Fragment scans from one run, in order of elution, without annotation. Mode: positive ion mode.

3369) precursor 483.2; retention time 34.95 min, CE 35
strong (>30%): 277.2 425.2 465.1
medium (5-30%): 197.2 221.1 245.2 259.1 263.2 301.1 311.2 317.2 331.2 369.2 411.0 423.2 429.2 439.4 447.0

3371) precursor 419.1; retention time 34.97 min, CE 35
strong (>30%): 287.1

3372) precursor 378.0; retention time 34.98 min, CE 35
strong (>30%): 310.0

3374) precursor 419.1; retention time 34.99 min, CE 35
strong (>30%): 287.1

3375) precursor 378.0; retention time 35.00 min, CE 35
strong (>30%): 310.0

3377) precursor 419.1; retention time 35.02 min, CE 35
strong (>30%): 287.1

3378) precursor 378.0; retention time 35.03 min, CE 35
strong (>30%): 310.0

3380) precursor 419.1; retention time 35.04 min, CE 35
strong (>30%): 287.1

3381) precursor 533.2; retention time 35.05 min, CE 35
strong (>30%): 239.1
medium (5-30%): 183.1 371.3 401.2 489.3 515.3
weak (<5%): 351.2 471.5

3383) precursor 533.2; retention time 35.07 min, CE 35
strong (>30%): 239.2 471.3 515.3
medium (5-30%): 351.2 365.2 369.3 370.7 371.3 401.1 469.3 472.6 473.3 489.3
weak (<5%): 323.2 347.1 470.4 516.3

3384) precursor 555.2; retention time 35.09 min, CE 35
strong (>30%): 317.1 471.2
medium (5-30%): 245.1 275.1 335.2 423.3 453.2 537.2

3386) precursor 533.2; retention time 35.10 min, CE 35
strong (>30%): 239.2 471.4 515.3
medium (5-30%): 183.0 351.2 365.2 366.2 371.1 381.3 391.2 401.1 469.3 470.7 472.3 473.2 489.3
weak (<5%): 413.3 487.2

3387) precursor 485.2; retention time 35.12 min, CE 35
strong (>30%): 157.2 301.2 351.2 399.3 467.3
medium (5-30%): 199.1 317.1 319.2 352.2 400.2 427.2 439.5 468.3
weak (<5%): 323.3

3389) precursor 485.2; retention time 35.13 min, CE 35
strong (>30%): 157.1 301.3 399.2 467.2
medium (5-30%): 302.2 317.2 319.2 323.3 351.2 400.3 427.2 468.2
weak (<5%): 158.3 199.1 352.3 369.2

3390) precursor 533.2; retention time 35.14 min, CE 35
strong (>30%): 239.1 365.1 471.4 515.2
medium (5-30%): 351.2 366.1 369.2 371.2 395.4 401.0 469.4 470.3 473.4 489.2
weak (<5%): 363.2 381.1 487.2 516.3

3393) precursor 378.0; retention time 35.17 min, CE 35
strong (>30%): 310.0

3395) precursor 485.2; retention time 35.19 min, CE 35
strong (>30%): 157.1 301.2 351.1 399.2 467.1
medium (5-30%): 315.2 317.2 319.1 323.1 369.2 400.3 425.3 427.1 439.2 468.0
weak (<5%): 229.2 403.3 475.8

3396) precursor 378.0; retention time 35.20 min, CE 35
strong (>30%): 310.0

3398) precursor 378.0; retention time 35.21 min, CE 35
strong (>30%): 310.0

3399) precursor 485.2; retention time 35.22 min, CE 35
strong (>30%): 157.2 301.2 351.1 399.2 467.2
medium (5-30%): 199.3 305.4 317.2 319.1 323.1 369.3 395.2 400.2 403.4 417.3 426.9 441.1 449.3

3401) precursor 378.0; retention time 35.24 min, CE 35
strong (>30%): 310.0

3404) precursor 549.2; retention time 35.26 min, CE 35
strong (>30%): 277.1 379.2 531.1
medium (5-30%): 259.2 301.2 325.2 343.2 361.2 397.1 513.2

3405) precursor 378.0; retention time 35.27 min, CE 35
strong (>30%): 310.0

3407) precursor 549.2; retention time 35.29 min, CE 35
strong (>30%): 277.2 379.2 531.2
medium (5-30%): 259.2 301.2 325.2 343.2 361.1 397.3
weak (<5%): 235.2 513.1

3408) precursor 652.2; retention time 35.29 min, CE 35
strong (>30%): 471.3 472.3 489.3 490.4 634.4 635.2
medium (5-30%): 322.9 331.5 376.0 411.3 427.0 440.3 478.1 496.2 608.4 622.4 623.0 633.5

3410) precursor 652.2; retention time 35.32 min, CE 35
strong (>30%): 471.3 483.6 607.1 620.5 634.2 635.2
medium (5-30%): 277.3 331.2 472.8 487.1 489.4 491.5 509.8 565.4 578.3 608.4 621.4 638.3

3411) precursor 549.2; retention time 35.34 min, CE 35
strong (>30%): 277.2 379.2 531.1
medium (5-30%): 259.2 301.2 325.2 343.2 361.2 397.2
weak (<5%): 513.2

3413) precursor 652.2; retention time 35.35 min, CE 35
strong (>30%): 325.1 351.2 483.0 489.4 592.1 620.2 634.1 635.3
medium (5-30%): 454.4 472.4 490.3 491.5 506.2 591.4 606.4 607.4 624.3 636.8

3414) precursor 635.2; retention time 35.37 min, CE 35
strong (>30%): 425.2 604.4 605.4 617.3
medium (5-30%): 277.2 367.0 368.8 411.1 465.2 473.3 474.4 483.3 489.2 507.2 515.2 547.7 573.3 591.4

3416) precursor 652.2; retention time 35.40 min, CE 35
strong (>30%): 277.2 325.2 351.2 457.2 464.9 471.7 482.4 483.3 484.3 489.4 519.1 530.4 566.7 575.6 616.4 623.4 634.3 635.2

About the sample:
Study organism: Eucalyptus camaldulensis
Acquired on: LTQ-FT (Thermo Fisher Scientific)
This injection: organism: Eucalyptus camaldulensis; isolate: KDRI2022_SE32_EC0001; tissue: leaf
Project: Eucalyptus camaldulensis leaf metabolite analysis
